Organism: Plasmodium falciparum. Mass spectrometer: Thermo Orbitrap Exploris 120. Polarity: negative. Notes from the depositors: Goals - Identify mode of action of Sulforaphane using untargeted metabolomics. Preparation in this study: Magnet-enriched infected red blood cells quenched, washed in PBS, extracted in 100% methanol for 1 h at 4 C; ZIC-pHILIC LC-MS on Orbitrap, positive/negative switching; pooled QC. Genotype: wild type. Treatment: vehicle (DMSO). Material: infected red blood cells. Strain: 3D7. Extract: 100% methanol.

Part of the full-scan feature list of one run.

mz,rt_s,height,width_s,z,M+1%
73.568,623,1.1e6,9,-,-
993.657,625,2.1e6,13,2,82
121.041,627,1.9e6,16,1,5
194.906,627,1.3e6,4,-,-
116.929,627,1.2e6,4,-,-
488.236,632,7.8e5,14,1,25
471.105,634,2.4e6,12,1,14
231.099,635,3.4e6,12,1,9
412.032,635,8.0e5,13,1,12
487.306,638,2.2e6,16,1,29
245.078,638,1.4e6,14,1,9
166.054,638,9.3e5,29,-,-
165.040,640,9.2e5,6,-,-
514.325,641,5.3e6,17,1,26
663.086,641,1.0e6,12,1,22
569.265,642,2.5e6,6,1,32
116.929,642,1.7e6,3,-,-
194.906,642,1.0e6,4,-,-
94.981,643,3.0e6,8,-,-
165.019,643,1.7e6,61,1,8
196.054,644,9.8e5,8,1,22
195.051,646,1.7e7,15,1,6
165.040,646,1.7e6,6,1,5
217.048,646,8.0e5,13,1,7
181.072,647,1.4e7,13,1,6
371.137,647,6.4e6,11,1,14
275.089,647,2.4e6,12,1,10
385.116,647,1.9e6,11,1,12
370.140,647,1.4e6,10,-,-
291.200,647,1.2e6,29,-,-
249.055,647,9.8e5,13,1,11
459.263,649,2.0e6,14,1,21
473.279,649,1.3e6,15,1,24
328.058,651,1.1e6,16,-,-
635.143,652,1.4e6,12,1,22
280.997,653,1.1e6,5,-,-
406.002,653,9.6e5,5,-,-
194.906,653,9.5e5,5,-,-
569.265,653,7.4e5,5,-,-
306.076,654,7.7e7,15,1,11
613.160,654,5.8e6,11,1,22
305.045,654,8.9e5,12,-,-
272.089,654,8.0e5,15,1,12
231.062,654,2.9e6,12,1,9
94.981,654,2.8e6,17,-,-
188.056,656,1.0e6,12,1,7
261.073,659,2.0e7,11,1,10
182.059,660,1.1e6,4,-,-
489.143,662,1.0e6,8,1,16
96.970,664,4.8e6,3,-,-
94.981,664,1.9e6,5,-,-
132.868,664,8.3e5,5,-,-
96.970,664,6.2e6,6,-,-
118.051,664,1.8e6,6,1,4
98.967,664,8.9e5,4,-,-
182.059,665,2.2e6,11,-,-
146.046,666,4.8e6,6,-,-
244.059,666,3.1e6,13,1,7
168.043,666,1.8e6,4,-,-
78.959,666,1.0e6,7,-,-
228.051,667,1.5e6,15,1,10
246.062,668,1.9e7,15,1,9
98.967,668,2.3e6,4,-,-
197.808,669,1.5e7,8,1,2
195.811,669,1.2e7,5,-,-
134.895,669,5.6e6,7,-,-
247.094,669,4.9e6,14,1,10
162.839,669,2.3e6,5,-,-
160.842,669,2.2e6,5,-,-
201.802,669,1.7e6,5,-,-
94.981,669,1.5e6,5,-,-
218.036,670,3.3e6,11,1,5
168.043,670,2.7e6,9,1,5
367.105,671,1.3e6,12,1,15
147.049,673,2.2e6,5,-,-
98.967,673,3.9e6,5,-,-
383.100,673,1.0e6,13,-,-
329.112,675,1.2e6,10,1,12
132.868,675,1.2e6,25,-,-
146.046,677,6.2e7,13,-,-
128.035,677,2.3e6,7,1,5
196.054,677,7.7e5,22,-,-
215.033,678,4.8e7,25,1,7
102.056,678,1.3e6,12,1,4
300.120,678,7.5e5,12,1,12
98.967,679,4.9e6,6,-,-
185.057,679,9.3e5,12,1,11
203.067,679,8.1e5,11,-,-
426.022,680,1.6e6,14,1,10
171.006,681,1.6e7,5,1,3
89.024,681,3.6e6,15,-,-
318.060,682,1.5e6,8,1,9
96.970,683,1.3e7,5,-,-
134.895,683,9.6e6,6,-,-
136.892,683,3.1e6,4,-,-
421.211,683,1.5e6,26,-,-
117.019,683,1.4e6,7,-,-
523.077,683,1.4e6,11,-,-
429.058,683,1.1e6,12,1,13
135.895,683,8.9e5,4,-,-
487.306,683,4.7e7,36,1,27
713.474,683,1.6e7,22,1,38
371.219,683,5.2e6,27,1,21
385.234,683,3.6e6,28,1,18
293.176,683,3.5e6,27,1,16
277.184,683,1.6e6,26,1,16
343.020,683,1.5e6,7,1,7
291.200,683,1.1e6,27,-,-
211.001,683,9.0e5,13,-,-
329.153,683,9.0e5,26,1,24
79.276,683,7.6e5,22,-,-
298.070,684,8.2e6,11,1,9
96.970,685,1.4e7,18,-,-
98.967,685,5.2e6,7,-,-
197.808,686,5.0e7,4,1,2
195.811,686,4.0e7,4,1,2
132.030,686,1.5e7,4,-,-
145.062,686,8.1e6,11,1,4
134.895,686,7.2e6,4,-,-
201.802,686,5.0e6,4,-,-
606.075,686,2.6e6,13,1,19
164.836,686,2.5e6,4,1,4
193.816,686,1.9e6,4,-,-
322.055,687,1.6e6,26,-,-
275.054,687,1.2e6,19,-,-
112.986,687,9.9e5,20,-,-
243.099,688,5.5e6,12,1,9
267.072,689,8.9e5,14,1,9
323.029,690,5.1e6,12,1,9
263.135,690,1.0e6,30,-,-
96.970,691,1.2e7,5,-,-
89.024,692,4.8e6,15,-,-
117.019,692,1.8e6,9,-,-
88.040,692,1.3e6,14,-,-
132.030,693,3.6e7,6,1,4
169.834,693,1.0e6,32,-,-
237.124,693,8.0e5,36,-,-
96.970,693,8.6e6,5,-,-
261.138,693,3.0e6,30,1,13
167.837,693,7.9e5,15,-,-
261.038,694,7.4e6,10,1,5
584.367,694,8.1e5,10,1,34
259.022,695,2.6e6,10,1,6
232.046,696,2.9e6,10,1,8
483.185,697,2.5e6,13,1,20
94.981,698,2.4e6,28,-,-
347.040,698,1.8e6,14,1,12
197.808,699,5.8e7,4,1,2
195.811,699,4.6e7,3,-,-
134.895,699,6.4e6,4,-,-
201.802,699,6.1e6,4,-,-
193.816,699,2.6e6,4,-,-
136.892,699,2.0e6,4,-,-
257.819,699,1.0e6,4,-,-
255.822,699,9.1e5,4,-,-
194.906,699,8.1e5,4,-,-
196.811,699,7.7e5,4,-,-
587.231,699,7.7e5,4,-,-
94.981,702,2.5e6,5,-,-
131.046,703,3.0e6,7,1,4
194.906,703,1.3e6,4,-,-
587.231,703,7.7e5,4,-,-
569.265,703,7.7e5,4,-,-
229.083,705,2.5e7,12,1,10
286.079,705,1.3e6,37,-,-
94.981,706,2.9e6,16,-,-
117.019,706,1.9e6,5,-,-
681.420,707,7.7e5,9,1,41
203.067,708,1.0e6,10,1,6
129.019,711,7.8e5,12,-,-
147.030,712,7.6e6,11,1,5
117.019,712,2.6e6,5,1,4
194.906,713,1.3e6,4,-,-
116.929,713,1.2e6,4,-,-
569.265,713,8.7e5,4,1,36
140.012,714,1.6e6,12,-,-
194.906,716,1.3e6,4,-,-
569.265,716,1.1e6,4,1,35
225.161,717,2.5e6,26,1,12
531.255,718,6.9e6,16,-,-
533.253,718,6.8e6,16,-,-
677.497,718,1.9e6,16,-,-
739.498,718,9.1e5,20,-,-
317.058,718,8.2e5,11,-,-
104.035,719,2.1e6,4,-,-
757.424,719,9.4e5,15,1,42
451.329,721,6.6e6,16,1,25
513.329,721,2.0e6,17,-,-
514.325,722,6.2e6,21,1,25
532.259,722,1.8e6,16,-,-
534.257,722,1.8e6,16,1,14
740.493,722,7.4e5,20,1,42
104.035,723,3.6e6,5,1,2
96.970,724,4.2e6,3,-,-
219.062,724,1.1e6,4,-,-
80.917,724,7.8e5,17,-,-
78.919,724,7.7e5,17,-,-
96.970,725,1.0e7,3,-,-
78.959,726,3.7e6,4,-,-
276.988,728,8.3e5,7,-,-
196.895,729,2.7e6,5,-,-
445.053,729,1.3e6,11,1,11
96.970,730,3.1e7,6,-,-
194.947,730,8.2e6,7,-,-
176.936,730,5.1e6,8,-,-
292.923,730,2.0e6,6,-,-
314.905,730,1.6e6,10,-,-
434.864,730,9.4e5,10,-,-
532.841,730,9.3e5,8,-,-
196.895,731,2.1e6,5,-,-
412.882,731,1.1e6,8,-,-
652.800,731,1.0e6,8,1,5
96.970,732,3.3e7,5,-,-
78.959,732,6.7e6,11,-,-
216.928,732,2.3e6,11,-,-
336.887,732,1.2e6,12,-,-
554.823,732,1.1e6,10,-,-
576.805,732,1.0e6,11,-,-
198.918,732,9.6e5,11,-,-
456.846,732,8.9e5,12,-,-
674.782,732,8.5e5,9,-,-
238.910,734,9.4e5,16,-,-
96.970,735,2.9e7,6,-,-
118.952,735,1.6e6,15,-,-
478.828,735,8.6e5,12,-,-
598.787,735,7.6e5,10,-,-
145.014,735,7.6e6,8,1,5
101.024,735,3.1e6,8,1,2
133.014,735,1.4e6,5,-,-
260.892,736,9.9e5,11,-,-
136.962,736,9.0e5,16,-,-
514.324,738,3.0e6,7,1,26
224.916,739,1.3e6,16,-,-
487.306,739,1.2e6,8,1,28
158.944,739,9.2e5,16,-,-
264.908,740,8.5e5,19,-,-
370.872,742,8.4e5,15,-,-
436.844,743,7.7e5,16,-,-
100.986,744,5.0e6,10,-,-
122.968,746,4.4e6,7,-,-
166.957,751,1.6e6,9,-,-
116.929,752,8.7e5,4,-,-
80.012,756,1.3e6,15,-,-
100.986,756,8.3e6,4,-,-
184.968,759,4.7e6,12,-,-
166.957,759,2.4e6,8,-,-
133.014,759,1.5e6,21,-,-
100.986,763,1.0e7,8,-,-
122.968,766,1.2e7,7,-,-
80.012,767,1.9e6,43,-,-
116.929,767,1.0e6,3,-,-
184.968,768,5.8e6,9,-,-
144.975,768,1.7e6,57,-,-
546.825,769,3.4e6,39,-,-
738.757,769,1.6e6,56,-,-
122.968,770,1.4e7,14,-,-
506.832,770,5.8e6,36,-,-
718.761,770,3.2e6,57,1,11
188.939,771,1.0e7,43,-,-
206.950,771,5.8e6,42,-,-
908.705,771,8.4e5,53,-,-
314.900,771,8.2e5,32,-,-
122.968,772,1.3e7,6,1,1
100.986,772,1.1e7,15,-,-
140.978,772,8.9e6,45,1,1
612.797,772,6.5e6,41,-,-
184.968,772,5.8e6,4,1,3
824.725,772,4.3e6,51,-,-
166.957,772,3.1e6,32,-,-
771.743,772,1.4e6,58,-,-
579.811,772,1.2e6,52,-,-
877.708,772,9.1e5,54,-,-
844.720,772,8.6e5,57,-,-
400.868,773,2.2e7,37,1,5
162.960,773,8.6e6,42,1,1
268.924,773,8.5e6,39,-,-
347.886,773,7.5e6,33,1,5
930.690,773,2.5e6,56,-,-
665.779,773,2.1e6,60,-,-
559.814,773,1.8e6,54,-,-
632.793,773,1.7e6,58,-,-
685.775,773,1.7e6,61,-,-
368.383,773,7.3e5,27,2,54
294.904,774,1.2e7,38,1,3
791.739,774,9.9e5,61,1,16
652.789,774,9.1e5,37,1,17
440.860,775,8.5e6,36,-,-
184.968,775,5.8e6,24,1,3
228.932,776,3.1e7,41,-,-
334.896,776,2.0e7,38,1,3
367.882,776,6.8e6,36,-,-
312.914,776,6.4e6,38,1,4
116.929,776,1.4e6,5,-,-
194.906,776,7.6e5,5,-,-
202.953,776,9.2e5,37,-,-
897.703,778,7.5e5,57,-,-
1036.654,780,1.1e6,51,-,-
100.986,781,1.1e7,10,-,-
122.968,783,1.2e7,7,-,-
293.920,783,9.5e5,30,-,-
179.056,785,1.3e6,14,1,7
100.986,786,1.0e7,4,-,-
100.986,791,8.3e6,7,-,-
122.968,794,8.6e6,15,-,-
166.957,794,2.0e6,8,-,-
91.022,806,1.5e6,147,-,-
116.929,818,1.8e6,4,-,-
194.906,825,3.0e6,4,-,-
116.929,825,1.9e6,4,-,-
194.906,836,4.5e6,4,-,-
133.014,836,2.7e6,13,-,-
94.981,836,2.6e6,10,-,-
569.265,836,2.2e6,4,1,32
116.929,836,1.9e6,6,-,-
96.960,838,1.5e6,10,-,-
189.040,839,8.1e5,12,1,6
514.325,841,7.0e6,29,1,25
94.981,844,3.0e6,9,-,-
91.022,844,1.1e6,17,-,-
487.306,846,2.1e6,29,1,25
194.906,850,1.4e6,4,-,-
116.929,850,9.1e5,4,-,-
513.329,851,2.4e6,90,-,-
95.986,853,1.2e6,6,-,-
160.949,854,1.2e6,6,-,-
72.970,854,8.4e5,6,-,-
94.981,855,2.5e6,15,-,-
116.960,856,3.2e6,7,-,-
91.022,858,1.4e6,9,-,-
160.949,859,2.0e6,5,-,-
739.498,866,8.4e5,64,-,-
154.915,868,1.5e6,8,-,-
116.960,869,7.3e6,4,-,-
95.986,869,4.6e6,4,-,-
72.970,869,3.0e6,12,-,-
677.497,869,2.7e6,45,-,-
91.022,869,1.1e6,7,-,-
236.861,870,7.2e6,22,1,2
292.828,870,2.2e6,27,1,3
374.773,870,1.6e6,31,-,-
336.817,870,1.1e6,26,-,-
512.685,870,7.9e5,32,-,-
430.740,870,7.9e5,32,-,-
160.949,871,3.0e6,25,-,-
139.976,871,2.0e6,26,1,3
198.905,871,1.5e6,22,-,-
116.960,872,7.4e6,12,-,-
95.986,872,4.6e6,11,1,2
678.501,873,1.1e6,43,-,-
72.970,874,2.8e6,4,-,-
91.022,877,1.1e6,9,-,-
94.981,882,2.2e6,20,-,-
72.970,882,2.0e6,10,-,-
451.329,883,1.1e7,71,1,27
225.161,883,2.8e6,116,1,13
91.022,884,1.2e6,10,1,2
89.024,895,1.4e6,57,-,-
514.324,896,3.4e6,27,1,26
91.022,896,1.1e6,10,-,-
487.306,897,1.8e6,36,-,-
385.234,905,1.9e6,34,-,-
94.981,907,3.7e6,4,-,-
94.981,909,3.5e6,9,-,-
91.022,910,1.3e6,24,-,-
94.981,912,3.5e6,8,-,-
318.858,913,1.3e6,8,-,-
116.929,914,9.2e5,6,-,-
89.024,919,1.5e6,17,-,-
189.040,922,1.0e6,22,-,-
194.906,924,3.1e6,21,-,-
116.929,924,1.9e6,13,-,-
191.020,925,2.9e6,12,-,-
238.892,927,2.2e7,7,1,0
260.874,927,1.1e6,10,-,-
478.791,927,8.4e5,6,-,-
316.869,927,8.2e5,6,1,6
96.960,928,1.0e6,8,-,-
133.014,929,1.7e6,71,1,4
116.929,930,1.6e6,5,-,-
91.022,932,1.1e6,24,-,-
94.981,941,3.1e6,6,-,-
145.098,942,1.1e6,4,-,-
89.024,943,1.4e6,7,-,-
172.958,943,8.2e5,7,-,-
451.329,946,2.5e6,24,1,25
513.329,946,7.7e5,18,-,-
145.098,948,2.3e6,5,1,5
89.024,952,1.6e6,18,-,-
91.022,952,9.4e5,4,-,-
94.981,952,3.6e6,17,-,-
91.022,954,1.3e6,8,-,-
94.981,963,3.1e6,4,-,-
89.024,963,1.4e6,6,-,-
194.906,967,1.4e6,33,-,-
94.981,969,3.6e6,8,-,-
172.958,969,1.1e6,32,-,-
89.024,977,1.4e6,6,-,-
91.022,985,1.4e6,27,-,-
94.981,988,3.4e6,5,-,-
172.958,988,1.4e6,11,-,-
